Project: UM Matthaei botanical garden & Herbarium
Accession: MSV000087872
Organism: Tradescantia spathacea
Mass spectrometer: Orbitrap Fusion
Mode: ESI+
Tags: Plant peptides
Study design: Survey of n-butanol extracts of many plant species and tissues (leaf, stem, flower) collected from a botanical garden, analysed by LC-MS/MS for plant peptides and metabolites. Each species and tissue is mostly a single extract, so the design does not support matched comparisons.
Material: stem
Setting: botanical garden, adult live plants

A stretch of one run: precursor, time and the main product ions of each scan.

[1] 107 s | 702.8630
strong (>30%): 226.9512
medium (5-30%): 430.9132 362.9260 294.9382 158.9639 90.9770

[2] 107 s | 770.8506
strong (>30%): 226.9512
medium (5-30%): 430.9133 362.9258 294.9383 158.9639 90.9770

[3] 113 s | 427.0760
strong (>30%): 279.0380 261.0280
medium (5-30%): 427.0758 351.0610 337.2614 337.2248 321.0500 291.0388 273.0283 265.0223 243.0174 219.0173 201.0070 189.0066 170.9967 158.9961
weak (<5%): 236.1114 51.9468

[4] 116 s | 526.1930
strong (>30%): 154.0861 137.0598
medium (5-30%): 508.3450 470.1867 453.4243 252.0160 152.0706 119.1129 72.0256

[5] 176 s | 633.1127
strong (>30%): 435.0603 399.0380 273.0284
medium (5-30%): 453.0698 417.0483 389.0541 378.3167 337.2680 337.2292 298.8431 255.0175 245.0348 227.0216

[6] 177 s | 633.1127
strong (>30%): 435.0583 399.0392
medium (5-30%): 453.0710 417.0497 389.0517 273.0277 270.8747 255.0181 227.0230 185.7963 101.9528

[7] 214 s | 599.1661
strong (>30%): 337.0703 319.0599
medium (5-30%): 599.1638 470.1226 448.1044 226.0378 208.0272
weak (<5%): 379.1193 355.0811 338.0557 320.0459 293.0797 291.0646

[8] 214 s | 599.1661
strong (>30%): 337.0704 319.0596
medium (5-30%): 599.1662 470.1236 448.1041 355.0815 226.0383 208.0278
weak (<5%): 580.7457 543.7325 461.8251 338.3737 232.9976 160.1447 154.9778 113.0143

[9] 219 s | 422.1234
strong (>30%): 422.1215
medium (5-30%): 272.0911 271.0835
weak (<5%): 381.1121 337.1535 337.1169 300.0853 272.0641 270.0752 242.0797 164.0700 161.0594 127.0459 123.0440

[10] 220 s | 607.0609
strong (>30%): 435.0591 417.0489 341.0185 273.0285
medium (5-30%): 453.0698 399.0391 389.0534 387.0731 381.0282 373.0592 297.0290 291.1610 279.0157 269.0335 255.0169 237.0069 227.0236 225.8914 173.0547 119.1437
weak (<5%): 52.0538

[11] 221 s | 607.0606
strong (>30%): 435.0601 417.0491 399.0376 341.0174 273.0284 255.0169
medium (5-30%): 531.7367 521.0555 453.0697 389.0551 371.0433 323.0077 297.0280 279.0163 269.0323 251.0227 227.0228 223.2150 153.1348

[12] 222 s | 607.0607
strong (>30%): 435.0591 417.0488 341.0172 273.0278 255.0179
medium (5-30%): 453.0685 399.0368 389.0544 381.0279 371.0431 359.0266 323.0068 315.0388 297.0280 279.0179 269.0331 237.0070 227.0227 211.0271
weak (<5%): 521.0603 503.0445 295.0138

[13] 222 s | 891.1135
strong (>30%): 521.0591 435.0585 417.0492
medium (5-30%): 845.4768 503.0489 477.0690 453.0705 399.0379 389.0519 356.2106 341.0193 323.0065 316.3007 315.0386 297.0279 273.0280 255.0188 135.0228 117.9254
weak (<5%): 161.9673 110.9940

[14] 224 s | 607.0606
strong (>30%): 435.0592 417.0490 341.0178 273.0275
medium (5-30%): 521.0590 453.0707 399.0381 389.0533 381.0281 371.0438 323.0074 297.0283 279.0177 269.0334 255.0174 251.0219
weak (<5%): 416.9939 359.0281 315.0381 295.0132 237.0074 227.0228

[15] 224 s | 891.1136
strong (>30%): 521.0609 435.0593 417.0489 341.0176
medium (5-30%): 607.0591 503.0482 477.0692 453.0702 399.0395 389.0544 323.0068 297.0274 273.0272 255.0173
weak (<5%): 476.0835 416.9925 371.0438 359.0306 315.0379 269.0338 227.0214 211.0280

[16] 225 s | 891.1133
strong (>30%): 521.0594 435.0594 417.0493 341.0178
medium (5-30%): 607.0638 503.0486 477.0701 453.0698 399.0367 389.0553 323.0059 297.0287 273.0283 255.0185
weak (<5%): 810.1347 653.7450 417.1017 315.0395 257.2875 211.0283 207.1377 172.9315

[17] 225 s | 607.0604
strong (>30%): 435.0599 417.0492 341.0174 273.0281
medium (5-30%): 521.0601 453.0696 399.0396 389.0563 381.0284 371.0433 323.0066 297.0277 279.0178 269.0331 255.0174 251.0223 237.0070 211.0276
weak (<5%): 477.0683 315.0411 227.0238 193.0166

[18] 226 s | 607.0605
strong (>30%): 435.0597 417.0498 341.0179
medium (5-30%): 521.0596 453.0724 399.0377 389.0534 371.0429 323.0092 297.0282 279.0175 273.0273 269.0316 255.0169 237.0074

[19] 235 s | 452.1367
strong (>30%): 452.1330 420.1070 313.0701 272.0914
medium (5-30%): 420.1583 392.1118 352.1378 337.1422 337.1075 331.0792 295.0585 286.1067 285.0761 271.0842 271.0588 267.0664 153.0547
weak (<5%): 238.2928 238.2687 213.1340 150.1268 147.0447

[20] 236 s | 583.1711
strong (>30%): 583.1702 392.1122
medium (5-30%): 391.1011 337.1740 337.1377 192.0667 191.1078 74.0125
weak (<5%): 65.9883

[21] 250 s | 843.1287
strong (>30%): 489.0714 403.0692 325.0224
medium (5-30%): 746.0394 575.0732 471.0589 445.0800 421.0811 385.0581 357.0635 343.0327 307.0125 299.0450 281.0341 279.0176 257.0335 253.0377 239.0230 235.0289 181.0492
weak (<5%): 723.9770 337.0648

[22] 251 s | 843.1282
strong (>30%): 489.0691 403.0693 325.0224
medium (5-30%): 575.0691 471.0621 445.0795 421.0802 385.0593 357.0635 307.0120 299.0423 281.0333 257.0327 239.0228 235.0278
weak (<5%): 411.0213 375.0736 343.0327 279.0175 253.0383 180.2209 134.9963

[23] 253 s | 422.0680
strong (>30%): 325.0225 165.0545 123.0441
medium (5-30%): 411.0220 403.0696 343.0335 307.0121 281.0330 272.0913 271.0831 257.0332 239.0225 147.0439 119.0493
weak (<5%): 385.0595 357.0645 326.0266 299.0436 288.0385 279.0178 235.0279 166.0577

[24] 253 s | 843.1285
strong (>30%): 489.0697 403.0693 325.0224
medium (5-30%): 575.0667 471.0613 445.0773 421.0791 385.0601 375.0753 357.0644 343.0328 307.0122 281.0327 257.0321 253.0390 239.0219 235.0273
weak (<5%): 531.0771 411.0246 297.0269 281.0624 279.0155

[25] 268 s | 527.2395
strong (>30%): 527.2391 234.1124
medium (5-30%): 382.9009 337.2115 337.1683 337.1336 303.1695 238.2335 187.1142 177.0546 152.1485

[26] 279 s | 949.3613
strong (>30%): 650.2223 488.1696
medium (5-30%): 812.2645 460.1752 364.1171 201.0542 121.0649
weak (<5%): 772.5439 747.4186 549.0657 544.2392 323.0917 130.8330 65.8822

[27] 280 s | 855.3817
strong (>30%): 855.3763 264.1226 147.0439
medium (5-30%): 819.5843 776.7848 709.3412 693.1459 674.4565 649.3220 646.8232 358.1283 352.2214 335.1939 207.0648
weak (<5%): 353.9531 185.2179 177.7958 89.0626 68.9059

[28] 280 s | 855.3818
strong (>30%): 855.3787 147.0439
medium (5-30%): 709.3422 649.3201 561.2220 358.1285 352.2231 264.1226 207.0650
weak (<5%): 693.1422 516.6654 487.9130 405.1738 341.0997 244.9211 160.9960 63.0071

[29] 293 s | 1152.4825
strong (>30%): 1152.4802 147.0439
medium (5-30%): 1006.4470 649.3198 561.2207 358.1299 337.1699
weak (<5%): 745.8698 609.3239 580.4830 522.8511 415.1866 340.1185 337.1324 330.9265 270.7732 137.8402 119.0500

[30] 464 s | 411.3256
strong (>30%): 411.3226 393.3142 191.1065
medium (5-30%): 323.2367 215.1430 213.1273 175.1116 173.0960 83.0860 69.0705
weak (<5%): 269.1898 267.1741 231.1372 201.1272 189.0907 187.1114 125.1326 123.1168 109.1014 95.0859 81.0705 57.0706

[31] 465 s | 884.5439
strong (>30%): 884.5428 606.2458 605.2385 545.2177
medium (5-30%): 852.5179 607.2535 562.2572 547.2337 534.2252 533.2173
weak (<5%): 856.5439 608.2576 579.2590 574.2202 573.2118 548.2372 546.2215 530.2319 517.2226 506.2315 474.2041 473.1967

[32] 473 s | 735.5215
strong (>30%): 223.1300 193.1195 184.0732 177.0881
medium (5-30%): 269.1725 253.1406 207.0987 185.0768
weak (<5%): 239.1607 131.1069 86.0969 59.0499

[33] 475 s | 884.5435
strong (>30%): 884.5433 605.2390 545.2179
medium (5-30%): 852.5174 607.2542 606.2457 562.2567 547.2332 534.2247 533.2184
weak (<5%): 608.2561 590.2541 574.2184 573.2090 548.2353 546.2209 530.2314 517.2224 506.2310 500.2195 474.2042 473.1969

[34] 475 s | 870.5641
strong (>30%): 870.5633
medium (5-30%): 593.2744 592.2666 591.2596 548.2764 533.2543 531.2383 520.2465 519.2380
weak (<5%): 838.5358 594.2792 591.1643 560.2443 534.2561 532.2444 516.2512 505.2232 503.2414 492.2493 460.2263 459.2179 184.0726

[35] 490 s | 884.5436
strong (>30%): 884.5431 605.2387 545.2180
medium (5-30%): 852.5165 607.2548 606.2457 562.2567 547.2331 534.2252 533.2174
weak (<5%): 608.2608 574.2201 573.2144 548.2339 546.2206 530.2337 517.2232 506.2295 501.1913 500.2210 474.2051 473.1955

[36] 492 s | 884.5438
strong (>30%): 884.5429 606.2465 605.2386 545.2183
medium (5-30%): 852.5153 608.2589 607.2535 562.2582 547.2335 534.2250 533.2178
weak (<5%): 856.5461 574.2193 573.2122 548.2346 546.2231 530.2336 517.2246 506.2320 500.2182 474.2044 473.1975

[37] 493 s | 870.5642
strong (>30%): 870.5633
medium (5-30%): 593.2742 592.2665 591.2596 533.2537 531.2385 520.2460 519.2388
weak (<5%): 838.5379 594.2798 560.2398 548.2762 534.2584 532.2430 516.2515 505.2260 503.2453 492.2531 460.2239 459.2183 184.0728

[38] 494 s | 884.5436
strong (>30%): 884.5421 605.2396 545.2181
medium (5-30%): 852.5169 607.2527 606.2457 562.2562 547.2325 534.2241 533.2186
weak (<5%): 608.2587 590.2521 574.2200 573.2138 548.2358 546.2249 530.2303 517.2242 506.2325 500.2199 474.2040 473.1964

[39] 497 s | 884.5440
strong (>30%): 884.5427 606.2456 605.2394 545.2180
medium (5-30%): 852.5212 607.2542 562.2552 547.2327 534.2246 533.2170
weak (<5%): 856.5423 608.2590 574.2186 573.2122 548.2385 546.2225 530.2274 517.2215 506.2338 500.2243 474.2043 473.1969

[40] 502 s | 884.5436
strong (>30%): 884.5428 605.2386 545.2176
medium (5-30%): 852.5165 607.2546 606.2460 562.2589 547.2328 534.2247 533.2177
weak (<5%): 856.5482 745.9402 608.2580 574.2215 573.2111 548.2380 546.2236 530.2258 517.2245 506.2316 474.2026 473.1956

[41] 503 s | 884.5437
strong (>30%): 884.5428 606.2458 605.2389 545.2177
medium (5-30%): 852.5167 607.2549 562.2566 547.2336 534.2245 533.2175
weak (<5%): 824.5319 608.2571 574.2200 573.2142 548.2361 546.2215 530.2291 517.2234 506.2273 500.2216 474.2039 473.1978

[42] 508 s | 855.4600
strong (>30%): 855.4585 599.2189 577.2352 282.9796
medium (5-30%): 617.2278 595.2462 354.9757 335.2587 317.1783 313.2740 300.9892 264.9702
weak (<5%): 341.0214 335.1368 322.3781 313.2067 304.2887 144.9899 84.0300 81.0706
